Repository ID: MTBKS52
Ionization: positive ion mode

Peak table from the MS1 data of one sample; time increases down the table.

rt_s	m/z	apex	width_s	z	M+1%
939	646.639	2.0e1	8	-	-
939	539.540	1.5e1	3	-	-
939	492.470	1.2e1	5	-	-
939	413.279	1.1e1	6	-	-
940	138.984	3.4e1	7	-	-
940	606.609	3.2e1	4	-	-
940	512.528	2.6e1	8	-	-
940	582.590	2.0e1	5	-	-
940	600.578	1.7e1	5	-	-
940	592.583	3.4e1	4	-	-
940	554.560	2.7e1	4	-	-
940	183.969	1.9e1	4	-	-
941	622.627	3.1e1	17	-	-
941	644.611	1.9e1	5	-	-
941	532.484	1.4e1	3	-	-
941	612.538	1.2e1	5	-	-
941	470.453	1.1e1	4	-	-
941	102.129	2.5e1	5	-	-
941	494.475	1.6e1	7	-	-
941	664.685	1.6e1	4	-	-
941	569.598	1.6e1	7	-	-
942	538.543	3.7e1	14	-	-
942	582.603	2.6e1	11	-	-
942	508.491	2.1e1	5	-	-
942	553.569	1.7e1	4	-	-
942	525.538	1.2e1	7	-	-
942	604.583	3.6e1	5	-	-
942	576.556	3.4e1	6	-	-
942	567.574	2.3e1	4	-	-
942	587.567	1.6e1	6	-	-
942	621.636	1.3e1	3	-	-
942	544.481	1.1e1	5	-	-
942	651.668	1.0e1	2	-	-
943	136.024	1.4e1	5	-	-
943	611.643	9.1e0	4	-	-
943	843.559	7.1e0	4	-	-
944	636.651	2.7e1	8	-	-
944	674.678	1.5e1	8	1	60
944	699.650	6.1e0	5	-	-
944	618.601	2.5e1	3	-	-
